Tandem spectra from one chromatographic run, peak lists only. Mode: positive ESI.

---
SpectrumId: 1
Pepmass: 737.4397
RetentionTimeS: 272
Mz: [413.2122, 342.2469, 251.1562, 231.1019, 230.1650, 229.1600, 223.1622, 217.1377, 217.0866, 216.1051, 211.1494, 203.1077, 199.1127, 183.1521, 136.0787, 129.1068, 110.0751, 70.0679]
intensity: [12, 32, 12, 23, 12, 100, 12, 12, 12, 22, 31, 18, 10, 29, 27, 10, 13, 14]

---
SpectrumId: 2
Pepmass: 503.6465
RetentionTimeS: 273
Mz: [371.2010, 355.2742, 334.1858, 329.1789, 277.1608, 253.1707, 249.1664, 243.1426, 221.0976, 193.1018, 151.0787, 147.1175, 137.0806, 136.0789, 119.0531, 91.0561, 86.0981, 84.0455]
intensity: [4, 10, 4, 4, 5, 5, 22, 5, 8, 27, 7, 6, 13, 100, 9, 5, 14, 4]

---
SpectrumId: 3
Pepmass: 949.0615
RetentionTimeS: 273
Mz: [949.0627, 762.1072, 745.3970, 730.9727, 616.3845, 615.8871, 583.3381, 441.3176, 436.1833, 340.1685, 307.1375, 296.2037, 279.1419, 231.1755, 197.1338, 169.1379, 136.0785, 86.0990]
intensity: [89, 30, 28, 42, 26, 26, 29, 35, 57, 27, 100, 29, 95, 41, 53, 37, 46, 24]

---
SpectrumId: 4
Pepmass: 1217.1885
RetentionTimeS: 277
Mz: [1202.6609, 1032.6350, 728.4094, 723.4095, 722.9037, 722.4097, 721.9069, 715.8999, 715.4013, 714.9002, 638.3665, 620.3600, 583.3398, 537.3158, 395.2769, 300.1999, 296.2044, 197.1334]
intensity: [17, 21, 15, 16, 26, 25, 36, 32, 71, 100, 33, 15, 17, 14, 16, 16, 38, 24]

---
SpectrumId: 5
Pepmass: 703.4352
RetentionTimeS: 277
Mz: [648.3598, 647.3572, 518.3112, 421.1831, 405.2236, 390.2502, 292.1372, 258.1151, 231.1762, 227.1814, 211.1493, 199.1856, 197.1336, 183.1533, 181.1016, 169.1374, 136.0789, 86.0989]
intensity: [18, 49, 22, 47, 17, 24, 82, 33, 69, 84, 18, 78, 17, 27, 35, 27, 100, 65]

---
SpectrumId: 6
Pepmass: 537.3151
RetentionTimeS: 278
Mz: [522.8002, 514.2855, 507.2810, 292.1373, 277.1612, 275.1098, 258.1177, 249.1640, 241.0871, 227.1799, 199.1858, 183.1537, 181.0997, 169.1383, 137.0816, 136.0785, 86.0988, 70.0677]
intensity: [8, 16, 8, 21, 6, 7, 8, 6, 9, 20, 37, 6, 18, 19, 13, 100, 33, 8]

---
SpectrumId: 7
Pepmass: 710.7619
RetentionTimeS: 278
Mz: [647.3598, 421.1833, 390.2494, 292.1373, 258.1147, 231.1766, 228.1838, 227.1815, 211.1503, 200.1889, 199.1858, 183.1531, 181.1009, 169.1376, 137.0819, 136.0787, 86.0986, 70.0674]
intensity: [22, 24, 12, 41, 16, 51, 12, 60, 19, 11, 81, 19, 23, 18, 14, 100, 54, 12]

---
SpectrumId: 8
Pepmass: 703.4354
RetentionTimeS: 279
Mz: [647.3581, 518.3112, 421.1832, 405.2251, 390.2484, 292.1365, 258.1151, 231.1761, 227.1811, 211.1491, 199.1856, 197.1328, 183.1525, 181.1017, 169.1371, 136.0786, 86.0991, 70.0678]
intensity: [45, 20, 52, 17, 25, 71, 29, 75, 83, 20, 81, 18, 27, 33, 27, 100, 65, 18]

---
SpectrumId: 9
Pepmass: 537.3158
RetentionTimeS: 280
Mz: [518.3130, 514.2941, 421.1877, 390.2453, 358.2041, 292.1361, 258.1128, 227.1830, 200.1899, 199.1855, 195.0822, 181.1012, 169.1376, 137.0825, 136.0792, 129.0671, 86.0995, 70.0688]
intensity: [7, 8, 10, 9, 13, 14, 8, 15, 10, 31, 8, 24, 19, 13, 100, 8, 41, 11]

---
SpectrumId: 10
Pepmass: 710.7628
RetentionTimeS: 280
Mz: [647.3560, 418.1570, 292.1385, 258.1144, 249.1687, 231.1776, 227.1808, 223.1611, 199.1857, 183.1525, 181.0991, 169.1387, 136.0784, 129.1035, 120.0839, 86.0992, 84.0477, 70.0672]
intensity: [21, 15, 32, 13, 13, 29, 34, 13, 65, 20, 15, 17, 100, 20, 12, 41, 14, 13]

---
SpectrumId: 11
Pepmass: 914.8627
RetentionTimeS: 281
Mz: [654.3810, 653.3793, 638.3643, 635.3699, 584.3432, 583.3391, 475.2335, 455.2780, 453.2567, 342.1884, 340.1705, 326.1795, 296.2047, 249.1334, 227.1080, 226.1227, 199.1122, 197.1333]
intensity: [26, 85, 44, 25, 39, 99, 100, 43, 58, 41, 51, 55, 30, 35, 92, 31, 27, 36]

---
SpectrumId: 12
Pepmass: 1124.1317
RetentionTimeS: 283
Mz: [1058.5714, 1057.5679, 728.4135, 638.3674, 584.3423, 583.3396, 537.3172, 476.2353, 475.2343, 455.2780, 342.1881, 326.1794, 296.2041, 249.1321, 244.1361, 227.1086, 199.1128, 197.1336]
intensity: [22, 41, 18, 36, 34, 100, 17, 20, 95, 26, 25, 48, 21, 20, 21, 63, 18, 18]

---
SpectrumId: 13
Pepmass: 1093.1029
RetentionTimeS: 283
Mz: [673.3575, 660.3589, 641.3871, 640.3832, 543.3270, 526.2830, 509.2839, 491.2741, 410.2142, 395.2368, 392.2031, 323.1794, 296.1671, 226.1245, 215.1438, 212.1441, 187.1485, 120.0831]
intensity: [11, 12, 34, 100, 15, 13, 12, 27, 28, 17, 38, 37, 10, 12, 14, 11, 41, 14]

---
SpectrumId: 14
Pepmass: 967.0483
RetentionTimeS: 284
Mz: [715.4011, 714.9007, 638.3683, 584.3419, 583.3372, 475.2336, 455.2762, 453.2597, 409.2559, 342.1898, 340.1700, 326.1790, 296.2040, 227.1084, 217.1388, 197.1324, 169.1383, 136.0792]
intensity: [37, 41, 57, 35, 100, 76, 45, 34, 35, 41, 43, 47, 33, 70, 33, 43, 34, 46]

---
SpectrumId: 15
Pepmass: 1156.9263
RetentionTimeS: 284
Mz: [1032.6371, 968.5501, 968.0471, 897.5375, 897.2037, 896.8703, 896.5349, 829.4865, 828.9871, 828.4838, 638.3680, 583.3380, 537.3181, 463.2689, 453.2576, 340.1700, 300.1992, 201.1283]
intensity: [57, 49, 48, 38, 60, 94, 63, 36, 69, 81, 42, 33, 38, 34, 49, 100, 78, 38]

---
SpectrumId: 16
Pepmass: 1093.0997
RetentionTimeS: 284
Mz: [1014.5623, 660.3635, 641.3870, 640.3833, 543.3267, 526.2822, 509.2827, 491.2773, 410.2144, 395.2380, 392.2041, 323.1784, 295.1480, 226.1237, 215.1444, 212.1452, 187.1491, 120.0837]
intensity: [13, 12, 34, 100, 17, 15, 12, 32, 37, 22, 53, 45, 15, 15, 17, 12, 38, 22]

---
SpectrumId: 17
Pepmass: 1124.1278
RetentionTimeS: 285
Mz: [731.4763, 730.9702, 636.8724, 636.3719, 635.8701, 584.3437, 583.3389, 526.2839, 475.2351, 441.3182, 395.2410, 244.1354, 231.1030, 227.1080, 216.1032, 203.1084, 197.1327, 120.0832]
intensity: [14, 19, 23, 57, 100, 12, 28, 12, 25, 14, 12, 27, 23, 20, 11, 20, 18, 16]

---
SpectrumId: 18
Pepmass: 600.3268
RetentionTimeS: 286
Mz: [491.2635, 471.2341, 465.2606, 394.2231, 326.1765, 296.1549, 295.1512, 268.1607, 267.1544, 265.1618, 245.1351, 227.1083, 217.1390, 199.1121, 169.1007, 166.0902, 121.0877, 120.0838]
intensity: [12, 16, 12, 25, 17, 12, 57, 12, 60, 14, 35, 60, 30, 24, 13, 31, 12, 100]

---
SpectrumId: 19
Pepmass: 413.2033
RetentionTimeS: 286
Mz: [400.6903, 400.1878, 399.6914, 398.6900, 390.6830, 360.1665, 358.6679, 358.1685, 349.1657, 335.6702, 335.1655, 326.6516, 326.1524, 287.1391, 222.1096, 121.0867, 120.0834, 103.0572]
intensity: [3, 17, 24, 3, 3, 4, 9, 18, 6, 4, 8, 9, 11, 5, 5, 9, 100, 9]

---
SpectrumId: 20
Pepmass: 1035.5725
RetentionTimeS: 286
Mz: [922.4891, 673.3531, 641.3834, 640.3826, 543.3312, 526.2849, 509.2829, 491.2731, 410.2147, 395.2389, 393.2030, 392.2019, 323.1785, 296.1683, 295.1479, 226.1236, 187.1121, 120.0834]
intensity: [15, 13, 26, 100, 14, 17, 12, 32, 37, 23, 13, 67, 37, 15, 15, 14, 14, 20]

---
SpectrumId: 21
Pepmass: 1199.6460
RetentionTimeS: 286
Mz: [1199.6469, 1034.5643, 807.4326, 806.4301, 737.3961, 736.3940, 735.3902, 709.3887, 570.3078, 562.3169, 492.2661, 491.2630, 471.2362, 465.2618, 394.2221, 326.1795, 295.1511, 227.1081]
intensity: [72, 11, 11, 27, 11, 36, 100, 27, 19, 12, 20, 78, 13, 21, 25, 24, 20, 15]

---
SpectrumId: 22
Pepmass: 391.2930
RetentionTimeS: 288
Mz: [356.2769, 355.2728, 337.2615, 241.1999, 227.1848, 213.1684, 199.1524, 185.1378, 173.1371, 161.1368, 159.1210, 147.1200, 145.1045, 135.1200, 133.1041, 109.1034, 107.0877, 95.0893]
intensity: [29, 100, 22, 14, 13, 21, 20, 17, 22, 38, 56, 44, 13, 25, 23, 17, 13, 15]

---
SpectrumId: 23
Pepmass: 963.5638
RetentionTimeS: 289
Mz: [929.5251, 929.0233, 928.5217, 872.4777, 871.9777, 798.4421, 797.4366, 730.9709, 441.3206, 299.2144, 292.1355, 231.1754, 197.1331, 187.1496, 183.1538, 169.1370, 136.0787, 120.0839]
intensity: [48, 77, 77, 48, 62, 56, 42, 46, 62, 60, 55, 100, 51, 53, 62, 68, 93, 57]

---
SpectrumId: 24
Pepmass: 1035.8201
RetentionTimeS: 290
Mz: [922.4877, 673.3555, 641.3870, 640.3826, 543.3273, 526.2821, 509.2840, 491.2728, 410.2141, 395.2366, 392.2041, 367.2432, 323.1808, 296.1678, 295.1483, 212.1445, 159.1152, 120.0831]
intensity: [17, 16, 37, 100, 16, 21, 14, 32, 45, 29, 62, 14, 54, 16, 17, 16, 14, 29]

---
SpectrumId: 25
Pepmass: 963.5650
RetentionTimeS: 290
Mz: [929.5239, 929.0242, 928.5239, 872.4786, 871.9784, 798.9421, 798.4393, 797.4409, 441.3185, 299.2144, 258.1145, 231.1760, 211.1504, 197.1334, 183.1537, 169.1376, 136.0787, 86.0993]
intensity: [41, 79, 89, 62, 50, 39, 54, 38, 48, 68, 53, 100, 45, 65, 47, 63, 88, 50]

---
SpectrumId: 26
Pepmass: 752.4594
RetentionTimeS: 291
Mz: [421.1822, 405.2254, 374.2536, 292.1376, 262.1707, 261.1650, 258.1161, 249.1643, 233.1699, 231.1763, 211.1486, 197.1335, 185.1689, 183.1535, 169.1371, 136.0797, 120.0836, 86.0988]
intensity: [22, 20, 49, 30, 21, 100, 21, 19, 67, 69, 18, 21, 31, 26, 51, 33, 42, 48]

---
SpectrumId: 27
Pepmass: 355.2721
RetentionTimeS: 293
Mz: [353.2582, 335.2466, 297.1934, 285.1911, 271.1768, 253.1644, 245.1600, 235.1549, 227.1480, 225.1681, 209.1376, 199.1517, 185.1371, 183.1205, 169.1054, 157.1036, 145.1049, 143.0890]
intensity: [48, 61, 71, 40, 49, 52, 71, 86, 57, 70, 69, 40, 55, 63, 47, 44, 88, 100]

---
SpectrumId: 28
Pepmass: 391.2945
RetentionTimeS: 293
Mz: [371.2669, 354.2601, 353.2568, 335.2458, 317.2345, 271.1748, 253.1647, 245.1592, 227.1492, 211.1527, 209.1376, 199.1529, 197.1369, 183.1205, 157.1050, 145.1045, 143.0888, 133.1045]
intensity: [30, 27, 100, 81, 30, 19, 19, 26, 29, 21, 18, 19, 22, 21, 20, 28, 21, 24]

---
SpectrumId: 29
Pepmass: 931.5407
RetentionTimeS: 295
Mz: [836.4608, 779.9208, 779.4179, 723.3777, 722.8747, 649.8399, 649.3386, 613.8184, 261.1297, 233.1344, 231.1759, 211.1495, 197.1332, 171.1165, 169.1374, 143.1211, 136.0789, 86.0985]
intensity: [38, 51, 55, 39, 47, 58, 100, 43, 50, 76, 84, 40, 39, 43, 53, 87, 58, 42]

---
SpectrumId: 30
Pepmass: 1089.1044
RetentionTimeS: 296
Mz: [673.3511, 641.3856, 640.3839, 543.3278, 526.2831, 509.2855, 492.2808, 491.2742, 410.2137, 395.2389, 392.2031, 323.1798, 296.1674, 295.1484, 215.1440, 212.1429, 187.1486, 120.0839]
intensity: [12, 33, 100, 13, 15, 9, 10, 31, 36, 14, 44, 30, 10, 10, 11, 10, 23, 14]

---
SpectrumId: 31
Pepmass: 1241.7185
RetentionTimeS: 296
Mz: [1241.7158, 1151.7253, 1132.1083, 1131.6058, 1131.1056, 921.5193, 921.0164, 864.9750, 864.4728, 808.4315, 807.9302, 734.8946, 734.3936, 731.4750, 730.9713, 649.8405, 649.3400, 441.3191]
intensity: [91, 88, 64, 97, 79, 75, 75, 89, 100, 74, 77, 70, 88, 70, 87, 60, 95, 98]

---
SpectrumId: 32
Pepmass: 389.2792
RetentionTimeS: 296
Mz: [373.2825, 356.2752, 355.2725, 337.2607, 213.1703, 199.1512, 195.1414, 193.1257, 173.1359, 161.1364, 159.1199, 147.1207, 145.1038, 135.1209, 133.1038, 131.0883, 109.1040, 95.0881]
intensity: [15, 13, 100, 20, 17, 14, 12, 10, 12, 15, 52, 19, 19, 17, 21, 12, 10, 10]

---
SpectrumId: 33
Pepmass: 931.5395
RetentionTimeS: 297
Mz: [779.9200, 779.4173, 723.3748, 722.8755, 649.8378, 649.3377, 614.3222, 613.8208, 261.1294, 258.1143, 233.1338, 231.1758, 197.1334, 183.1543, 171.1167, 169.1374, 143.1211, 136.0792]
intensity: [47, 54, 41, 55, 60, 100, 37, 52, 52, 38, 71, 85, 37, 36, 37, 57, 77, 69]

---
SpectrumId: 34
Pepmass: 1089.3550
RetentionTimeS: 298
Mz: [673.3535, 641.3856, 640.3824, 543.3290, 526.2833, 509.2856, 491.2739, 410.2134, 395.2385, 393.2046, 392.2031, 323.1801, 215.1446, 212.1448, 187.1486, 187.1121, 159.1166, 120.0837]
intensity: [13, 33, 100, 16, 16, 12, 32, 36, 17, 11, 52, 34, 11, 10, 24, 11, 11, 13]

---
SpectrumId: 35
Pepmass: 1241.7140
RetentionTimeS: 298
Mz: [1241.7151, 1152.7272, 1151.7239, 1131.6062, 1131.1024, 921.5179, 921.0189, 865.4730, 864.9728, 864.4716, 807.9329, 734.8924, 734.3919, 731.4723, 730.9706, 649.8408, 649.3389, 441.3187]
intensity: [59, 57, 92, 97, 73, 75, 62, 55, 80, 90, 64, 54, 83, 63, 75, 62, 89, 100]

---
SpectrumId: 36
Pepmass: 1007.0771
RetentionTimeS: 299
Mz: [933.5624, 638.3680, 584.3396, 583.3383, 476.2377, 475.2346, 463.2676, 455.2762, 453.2560, 342.1902, 340.1700, 326.1797, 300.1990, 296.2031, 249.1319, 227.1080, 226.1228, 201.1287]
intensity: [23, 43, 35, 93, 27, 100, 25, 39, 42, 30, 63, 48, 67, 24, 27, 74, 24, 32]

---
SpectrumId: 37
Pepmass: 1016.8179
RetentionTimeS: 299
Mz: [640.3803, 583.3381, 475.2360, 463.2674, 455.2771, 453.2579, 425.2608, 340.1685, 326.1811, 300.1989, 296.2052, 249.1364, 227.1069, 226.1238, 201.1293, 199.1126, 136.0790, 120.0844]
intensity: [22, 50, 67, 33, 25, 34, 28, 50, 32, 100, 25, 33, 69, 43, 74, 23, 23, 25]

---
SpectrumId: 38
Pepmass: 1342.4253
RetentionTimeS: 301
Mz: [1058.5708, 1057.5673, 1033.6393, 1032.6356, 639.3677, 638.3675, 584.3439, 583.3381, 476.2377, 475.2344, 457.2784, 455.2769, 409.2518, 340.1714, 326.1789, 300.1996, 229.1596, 227.1080]
intensity: [22, 40, 19, 31, 14, 35, 29, 84, 26, 100, 38, 20, 15, 15, 42, 18, 22, 46]

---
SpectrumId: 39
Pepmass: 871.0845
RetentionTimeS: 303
Mz: [640.3821, 491.2725, 410.2149, 395.2391, 393.2053, 392.2031, 377.2253, 323.1792, 313.1614, 296.1666, 251.1582, 226.1249, 223.1610, 215.1448, 211.1485, 195.1193, 187.1488, 120.0845]
intensity: [27, 13, 20, 15, 12, 35, 10, 26, 11, 12, 17, 13, 14, 25, 11, 11, 100, 20]

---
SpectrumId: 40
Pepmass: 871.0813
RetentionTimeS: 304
Mz: [640.3802, 491.2755, 410.2144, 395.2353, 393.2074, 392.2031, 323.1801, 296.1661, 295.1465, 251.1558, 226.1248, 215.1443, 212.1461, 187.1477, 187.1098, 159.1172, 120.0837, 70.0665]
intensity: [47, 20, 24, 22, 19, 37, 33, 16, 17, 18, 21, 30, 17, 100, 15, 14, 38, 17]

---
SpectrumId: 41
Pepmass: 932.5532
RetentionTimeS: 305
Mz: [914.5388, 801.4539, 688.3683, 541.2918, 539.3070, 441.3177, 421.1840, 410.2492, 339.2108, 292.1364, 258.1135, 231.1772, 211.1500, 197.1323, 183.1524, 169.1376, 136.0785, 86.0991]
intensity: [62, 49, 37, 37, 33, 35, 36, 33, 58, 59, 47, 77, 63, 58, 58, 82, 100, 44]

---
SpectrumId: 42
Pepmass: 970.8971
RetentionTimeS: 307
Mz: [916.4832, 803.3948, 730.9716, 670.4091, 656.3251, 557.3217, 441.3183, 410.2505, 344.1360, 339.2113, 292.1363, 231.1758, 219.0849, 211.1492, 197.1331, 183.1536, 169.1375, 136.0786]
intensity: [43, 42, 41, 43, 58, 37, 57, 52, 48, 99, 38, 100, 54, 56, 39, 53, 47, 48]

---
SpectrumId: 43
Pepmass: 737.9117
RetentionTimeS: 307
Mz: [670.4094, 621.8137, 607.3137, 557.3197, 410.2519, 339.2106, 247.0814, 231.1751, 219.0854, 211.1499, 183.1534, 171.0804, 169.1371, 153.0685, 136.0789, 120.0824, 86.0988, 70.0674]
intensity: [18, 10, 16, 15, 23, 37, 13, 28, 100, 30, 52, 87, 12, 12, 45, 13, 30, 15]

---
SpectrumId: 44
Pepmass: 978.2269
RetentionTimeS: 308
Mz: [896.5307, 896.2003, 803.3945, 730.9714, 656.3223, 441.3185, 410.2503, 344.1354, 339.2108, 247.0803, 231.1755, 219.0850, 211.1494, 197.1323, 183.1542, 171.0806, 169.1375, 136.0783]
intensity: [37, 38, 28, 27, 38, 45, 44, 55, 97, 43, 100, 70, 64, 27, 83, 36, 34, 34]

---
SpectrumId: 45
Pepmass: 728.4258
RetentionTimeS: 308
Mz: [670.4096, 557.3229, 410.2509, 344.1352, 339.2102, 292.1365, 258.1137, 231.1742, 219.0837, 211.1495, 197.1344, 183.1533, 171.0803, 169.1376, 136.0787, 118.0892, 101.0739, 86.0984]
intensity: [45, 34, 46, 22, 73, 39, 26, 41, 72, 39, 43, 58, 47, 43, 100, 22, 25, 58]

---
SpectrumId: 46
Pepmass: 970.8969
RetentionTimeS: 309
Mz: [916.4825, 803.3954, 783.4979, 730.9723, 670.4091, 656.3235, 557.3212, 441.3187, 410.2496, 344.1355, 339.2113, 292.1360, 231.1757, 219.0849, 211.1491, 183.1536, 169.1370, 136.0786]
intensity: [41, 35, 34, 33, 38, 56, 36, 53, 47, 49, 95, 39, 100, 50, 57, 52, 44, 49]

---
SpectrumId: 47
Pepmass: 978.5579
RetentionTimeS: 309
Mz: [896.5303, 896.1979, 895.8596, 656.3227, 441.3197, 421.1828, 410.2502, 344.1370, 339.2097, 324.2364, 247.0821, 231.1749, 219.0841, 211.1480, 183.1531, 171.0811, 169.1381, 136.0785]
intensity: [26, 48, 29, 33, 47, 26, 40, 44, 100, 25, 48, 89, 65, 70, 64, 33, 31, 43]

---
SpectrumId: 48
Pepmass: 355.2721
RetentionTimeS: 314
Mz: [355.2719, 254.2073, 247.1746, 239.1857, 227.1845, 213.1687, 211.1523, 199.1523, 185.1364, 159.1200, 157.1039, 147.1200, 145.1042, 133.1041, 131.0882, 119.0876, 107.0873, 105.0726]
intensity: [100, 20, 16, 19, 17, 25, 20, 25, 20, 27, 18, 32, 42, 26, 15, 29, 18, 17]

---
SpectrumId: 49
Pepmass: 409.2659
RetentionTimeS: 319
Mz: [409.2653, 407.2488, 395.3045, 299.1519]
intensity: [100, 14, 5, 6]

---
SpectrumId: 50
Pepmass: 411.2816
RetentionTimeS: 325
Mz: [411.2813, 409.2650]
intensity: [100, 31]

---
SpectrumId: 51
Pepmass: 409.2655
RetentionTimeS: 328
Mz: [409.2643, 407.2475, 353.2543, 335.2365, 295.1614, 147.1188, 133.0936, 107.0875]
intensity: [100, 3, 4, 2, 2, 3, 2, 4]

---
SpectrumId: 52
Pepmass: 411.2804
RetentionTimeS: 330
Mz: [411.2807, 409.2643, 269.1397]
intensity: [100, 31, 2]

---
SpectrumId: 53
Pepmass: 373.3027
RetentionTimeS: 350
Mz: [373.3015, 355.2690, 353.2086, 269.2716, 268.2701, 211.2083, 147.1186, 141.1285, 137.0981, 135.1213, 133.1025, 121.1041, 109.1032, 99.0827, 95.0886, 85.1021, 81.0722, 71.0909]
intensity: [9, 12, 9, 18, 100, 11, 7, 6, 6, 6, 10, 8, 19, 6, 8, 6, 14, 6]

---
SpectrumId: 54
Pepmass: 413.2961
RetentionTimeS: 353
Mz: [413.2972, 411.2785, 371.2151, 353.2113, 119.0893]
intensity: [100, 6, 7, 10, 4]

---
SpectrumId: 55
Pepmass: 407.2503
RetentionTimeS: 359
Mz: [407.2495, 358.2895, 357.2852, 333.2045, 321.2662, 269.1381, 263.2103, 261.1945, 247.1771, 215.1866, 175.1531, 163.1487, 159.1199, 149.1344, 147.1189, 135.1217]
intensity: [100, 7, 24, 3, 2, 3, 3, 2, 2, 4, 3, 2, 4, 4, 5, 2]

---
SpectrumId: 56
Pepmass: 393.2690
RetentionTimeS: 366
Mz: [393.2704, 391.2524, 355.2255, 335.1955]
intensity: [100, 11, 4, 5]

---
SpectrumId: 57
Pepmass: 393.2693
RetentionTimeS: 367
Mz: [393.2697, 391.2524]
intensity: [100, 14]

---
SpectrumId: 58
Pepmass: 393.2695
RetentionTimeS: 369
Mz: [393.2673, 391.2529, 335.1932]
intensity: [100, 54, 5]

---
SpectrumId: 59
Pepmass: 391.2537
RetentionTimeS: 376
Mz: [391.2542, 337.2808, 263.2427, 245.2312, 133.1022, 123.1198, 107.0858, 79.0551]
intensity: [100, 5, 6, 7, 4, 6, 4, 4]

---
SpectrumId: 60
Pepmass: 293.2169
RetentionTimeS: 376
Mz: [293.2160, 277.2241, 249.2239, 241.1983, 231.2165, 193.1608, 179.1490, 177.1299, 151.1145, 123.1190, 95.0482, 91.0562]
intensity: [100, 8, 8, 6, 8, 8, 7, 6, 37, 12, 5, 7]

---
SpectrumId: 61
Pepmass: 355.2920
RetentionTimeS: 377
Mz: [355.2915, 337.2829, 263.2411, 245.2318, 161.1350, 147.1201, 133.1033, 123.1195, 121.1019, 119.0883, 109.1033, 107.0879, 105.0718, 95.0871, 93.0721, 91.0567, 83.0877, 81.0715]
intensity: [38, 38, 47, 28, 25, 51, 44, 25, 34, 34, 56, 30, 54, 100, 30, 40, 23, 65]

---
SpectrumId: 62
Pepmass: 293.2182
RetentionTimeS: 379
Mz: [293.2175, 275.2061, 164.1225]
intensity: [100, 5, 12]

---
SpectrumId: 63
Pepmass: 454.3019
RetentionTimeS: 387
Mz: [315.2870, 314.2832, 313.2799, 283.2882, 282.2852, 239.2391, 155.0130, 109.1037, 85.1018]
intensity: [3, 27, 100, 5, 16, 3, 4, 2, 2]

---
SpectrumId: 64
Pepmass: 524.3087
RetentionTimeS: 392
Mz: [353.2070, 352.2858, 341.3034, 340.2990, 339.2963, 265.2542, 242.0453, 184.0766, 173.0240, 155.0120, 106.0526, 98.9867, 88.0420]
intensity: [5, 9, 7, 27, 100, 8, 3, 9, 15, 14, 6, 5, 3]

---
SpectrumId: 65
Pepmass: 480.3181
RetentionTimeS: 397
Mz: [341.3017, 340.2993, 339.2962, 313.2792, 309.3020, 308.3001, 265.2565, 173.0237, 155.0120, 135.1194, 121.1038, 109.1025]
intensity: [3, 28, 100, 4, 4, 17, 4, 4, 3, 3, 2, 2]

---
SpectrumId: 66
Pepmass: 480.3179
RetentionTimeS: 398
Mz: [341.3050, 340.3019, 339.2973, 313.2790, 309.3058, 308.3000, 265.2562, 216.0726, 173.0222, 155.0119, 149.0970, 135.1172, 121.1061, 97.1035, 83.0872]
intensity: [6, 30, 100, 3, 7, 26, 5, 4, 3, 11, 3, 3, 5, 3, 4]

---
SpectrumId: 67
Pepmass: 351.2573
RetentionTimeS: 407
Mz: [351.2577, 349.2419, 209.1162, 151.1144]
intensity: [100, 19, 7, 5]

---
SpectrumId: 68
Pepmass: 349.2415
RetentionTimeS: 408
Mz: [349.2402, 209.1166]
intensity: [100, 11]

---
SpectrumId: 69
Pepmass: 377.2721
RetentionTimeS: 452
Mz: [377.2715, 356.2257, 355.2183, 339.2101, 338.2140, 337.2104, 320.2028, 319.1974, 223.0530, 167.0253, 149.0141, 131.0032, 123.1194, 121.1027, 112.0291, 109.1035, 95.0862, 93.0220]
intensity: [100, 4, 12, 5, 34, 86, 9, 17, 7, 15, 41, 39, 6, 4, 14, 6, 8, 4]

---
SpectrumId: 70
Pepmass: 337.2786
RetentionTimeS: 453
Mz: [337.2784, 263.2411, 161.1344, 147.1182, 135.1176, 133.1026, 123.1182, 121.1029, 119.0867, 109.1025, 107.0868, 105.0713, 95.0868, 93.0714, 91.0560, 81.0715, 79.0560, 67.0564]
intensity: [100, 10, 11, 15, 15, 22, 12, 12, 19, 38, 19, 16, 66, 20, 12, 45, 11, 12]

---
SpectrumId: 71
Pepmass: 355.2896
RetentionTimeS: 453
Mz: [337.2778, 263.2406, 245.2296, 175.1508, 163.1497, 161.1345, 149.1342, 147.1184, 135.1177, 133.1026, 123.1180, 121.1026, 119.0869, 109.1024, 107.0869, 105.0713, 95.0870, 81.0711]
intensity: [28, 75, 55, 26, 28, 40, 28, 43, 28, 52, 44, 46, 29, 74, 34, 26, 100, 62]

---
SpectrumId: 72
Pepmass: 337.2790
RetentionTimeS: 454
Mz: [337.2786, 147.1188, 135.1177, 133.1026, 123.1186, 121.1026, 119.0871, 109.1024, 107.0870, 105.0713, 95.0870, 93.0712, 91.0560, 83.0871, 81.0714, 79.0558, 69.0717, 67.0562]
intensity: [76, 18, 14, 25, 18, 19, 23, 54, 25, 26, 100, 33, 20, 14, 82, 23, 16, 22]

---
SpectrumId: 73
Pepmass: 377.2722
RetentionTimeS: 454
Mz: [377.2721, 356.2224, 355.2199, 341.2062, 338.2138, 337.2104, 320.2030, 319.2006, 263.2375, 223.0530, 167.0240, 149.0135, 131.0034, 121.1027, 121.0348, 112.0294, 95.0867, 81.0704]
intensity: [100, 7, 13, 5, 35, 100, 8, 24, 5, 14, 20, 42, 41, 4, 5, 8, 6, 4]

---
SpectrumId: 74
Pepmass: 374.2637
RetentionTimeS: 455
Mz: [355.2219, 338.2131, 337.2095, 319.1995, 263.2415, 245.2296, 167.0246, 149.0139, 147.1184, 137.1340, 133.1023, 131.0034, 123.1189, 121.1021, 112.0294, 109.1027, 95.0864, 81.0718]
intensity: [16, 25, 100, 21, 27, 21, 21, 44, 15, 12, 22, 32, 14, 14, 16, 31, 41, 24]

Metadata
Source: Mus musculus
Acquired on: impact
Method: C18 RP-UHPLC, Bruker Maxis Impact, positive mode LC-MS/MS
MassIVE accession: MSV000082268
